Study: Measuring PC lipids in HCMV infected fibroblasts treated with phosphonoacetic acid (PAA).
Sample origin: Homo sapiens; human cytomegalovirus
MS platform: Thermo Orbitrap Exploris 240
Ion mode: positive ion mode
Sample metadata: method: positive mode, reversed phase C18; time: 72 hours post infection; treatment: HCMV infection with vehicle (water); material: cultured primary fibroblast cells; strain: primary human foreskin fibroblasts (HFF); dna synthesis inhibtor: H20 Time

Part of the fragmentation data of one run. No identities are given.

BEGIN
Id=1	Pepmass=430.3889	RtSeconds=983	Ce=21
m/z	Rel. Int.
60.081	18.97
64.978	10.28
98.984	6.60
158.964	100.00
213.002	3.86
264.889	4.57
311.296	4.38
417.016	4.83
430.389	8.72
END

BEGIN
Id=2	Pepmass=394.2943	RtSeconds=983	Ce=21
m/z	Rel. Int.
50.964	32.82
56.936	33.40
59.941	35.07
149.023	38.53
150.027	57.30
151.029	39.22
153.927	37.91
209.117	100.00
233.129	34.16
241.280	31.65
265.233	32.47
394.300	38.43
END

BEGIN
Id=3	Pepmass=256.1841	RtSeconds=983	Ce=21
m/z	Rel. Int.
88.076	0.51
125.107	0.69
194.009	4.82
256.184	100.00
END

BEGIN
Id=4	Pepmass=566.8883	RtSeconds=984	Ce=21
m/z	Rel. Int.
158.964	85.03
192.976	35.77
282.278	100.00
282.298	87.50
283.283	58.51
299.306	83.18
300.309	35.77
310.310	80.96
311.315	85.53
327.338	65.21
328.341	66.61
391.452	47.45
430.913	70.23
END

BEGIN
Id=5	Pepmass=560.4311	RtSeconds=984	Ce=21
m/z	Rel. Int.
64.977	74.17
66.080	56.59
81.911	71.34
131.072	51.07
158.964	100.00
170.154	96.83
204.932	56.98
253.763	67.53
END

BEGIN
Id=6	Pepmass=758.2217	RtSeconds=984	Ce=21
m/z	Rel. Int.
99.096	2.44
149.045	9.97
167.055	2.75
184.073	3.49
206.216	2.18
221.084	7.00
225.043	3.92
239.095	5.19
281.051	13.21
299.062	28.44
341.018	5.07
355.070	10.49
356.653	2.24
359.028	15.97
394.688	2.34
415.037	9.74
429.088	13.71
503.106	9.26
529.251	2.52
596.371	2.29
758.222	100.00
END

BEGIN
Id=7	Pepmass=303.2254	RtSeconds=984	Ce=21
m/z	Rel. Int.
88.112	9.61
92.921	5.78
102.128	100.00
246.842	5.96
END

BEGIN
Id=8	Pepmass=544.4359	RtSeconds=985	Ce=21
m/z	Rel. Int.
62.146	89.11
79.906	83.84
87.787	84.43
132.536	79.56
431.268	100.00
END

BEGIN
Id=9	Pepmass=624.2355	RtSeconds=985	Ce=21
m/z	Rel. Int.
69.101	9.48
87.872	7.82
88.112	100.00
93.970	8.00
150.102	8.17
203.085	45.53
221.084	15.62
255.305	8.41
265.157	7.94
281.296	13.61
345.351	8.81
375.923	8.47
423.789	8.87
537.535	9.20
565.567	26.68
576.231	9.65
624.236	17.61
END

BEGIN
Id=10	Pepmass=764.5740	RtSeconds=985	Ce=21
m/z	Rel. Int.
102.128	100.00
203.085	1.51
551.329	1.09
607.392	1.35
764.574	38.57
END

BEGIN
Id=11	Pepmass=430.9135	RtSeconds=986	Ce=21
m/z	Rel. Int.
60.081	8.32
64.978	12.78
66.913	2.78
88.992	3.03
98.984	3.38
158.964	100.00
339.659	3.24
430.914	13.48
END

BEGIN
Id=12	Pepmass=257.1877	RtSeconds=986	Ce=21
m/z	Rel. Int.
79.104	0.86
88.076	1.12
145.180	0.87
195.013	2.56
257.187	100.00
END

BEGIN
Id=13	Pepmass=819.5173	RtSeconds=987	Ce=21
m/z	Rel. Int.
87.975	74.76
134.980	67.53
156.175	100.00
274.323	71.68
299.116	77.64
304.712	65.28
358.431	65.77
401.703	70.95
421.500	66.21
429.242	69.29
585.602	69.73
END

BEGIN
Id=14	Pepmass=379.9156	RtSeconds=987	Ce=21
m/z	Rel. Int.
50.465	28.86
50.635	28.22
51.219	34.55
61.551	24.29
76.526	30.05
78.176	28.32
83.453	28.52
107.967	100.00
158.654	30.22
158.965	33.72
165.815	30.91
262.569	27.15
END

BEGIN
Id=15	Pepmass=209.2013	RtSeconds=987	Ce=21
m/z	Rel. Int.
149.023	4.21
167.034	0.58
209.201	100.00
END

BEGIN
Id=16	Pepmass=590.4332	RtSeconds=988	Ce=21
m/z	Rel. Int.
102.128	100.00
238.262	12.34
438.928	13.90
530.585	14.17
END

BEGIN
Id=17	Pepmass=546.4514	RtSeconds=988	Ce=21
m/z	Rel. Int.
78.027	38.73
156.139	100.00
176.945	39.01
290.098	38.76
END

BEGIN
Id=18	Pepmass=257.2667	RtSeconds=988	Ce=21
m/z	Rel. Int.
99.082	0.81
195.012	2.54
213.945	0.89
257.267	100.00
END

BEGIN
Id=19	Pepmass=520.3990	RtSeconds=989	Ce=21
m/z	Rel. Int.
64.978	93.99
70.030	86.82
95.872	78.71
98.922	100.00
142.928	92.24
192.849	91.85
END

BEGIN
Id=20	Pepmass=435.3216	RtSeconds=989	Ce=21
m/z	Rel. Int.
62.044	24.41
76.025	24.77
158.836	27.34
159.086	24.82
163.887	26.15
193.210	25.63
242.946	29.25
288.740	26.25
289.193	28.56
387.460	26.88
435.324	100.00
END

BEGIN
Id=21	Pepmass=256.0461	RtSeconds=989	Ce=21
m/z	Rel. Int.
102.091	6.53
125.107	8.23
194.009	56.82
256.046	100.00
END

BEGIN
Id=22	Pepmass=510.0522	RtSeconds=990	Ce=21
m/z	Rel. Int.
57.594	72.71
60.234	66.36
68.429	68.02
101.284	78.08
103.349	100.00
128.623	70.80
138.135	64.89
195.201	74.80
202.413	69.82
203.282	77.25
208.748	70.56
219.867	88.72
280.527	80.42
400.634	74.46
END

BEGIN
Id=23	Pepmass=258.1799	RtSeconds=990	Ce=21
m/z	Rel. Int.
82.928	2.95
103.056	2.94
108.064	3.43
140.059	3.01
196.004	7.44
202.067	4.72
258.179	100.00
END

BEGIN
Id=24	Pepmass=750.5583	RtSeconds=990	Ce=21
m/z	Rel. Int.
88.112	100.00
551.328	1.02
607.391	1.80
663.454	1.29
750.558	55.62
END

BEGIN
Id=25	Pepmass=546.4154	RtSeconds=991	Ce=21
m/z	Rel. Int.
79.932	25.81
156.138	100.00
257.101	23.34
396.392	23.85
522.701	27.00
END

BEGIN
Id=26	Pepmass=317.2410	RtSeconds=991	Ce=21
m/z	Rel. Int.
53.987	8.78
58.906	11.29
71.898	9.09
102.128	100.00
109.103	9.42
165.022	10.24
181.002	9.30
186.994	11.08
END

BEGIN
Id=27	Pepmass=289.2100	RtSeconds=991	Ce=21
m/z	Rel. Int.
55.897	12.63
88.112	100.00
133.072	12.45
159.971	12.29
172.975	11.41
END

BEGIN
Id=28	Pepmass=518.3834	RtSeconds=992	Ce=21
m/z	Rel. Int.
73.962	37.16
88.112	32.13
94.044	32.96
128.107	100.00
177.922	27.29
261.162	27.15
309.105	26.83
391.953	31.10
399.669	32.18
452.552	29.32
END

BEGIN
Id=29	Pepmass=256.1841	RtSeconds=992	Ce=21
m/z	Rel. Int.
88.076	0.59
125.107	0.63
157.080	0.55
194.009	5.12
256.184	100.00
END

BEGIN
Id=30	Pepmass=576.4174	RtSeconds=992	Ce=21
m/z	Rel. Int.
88.112	100.00
102.128	85.60
154.878	14.72
576.418	63.43
END
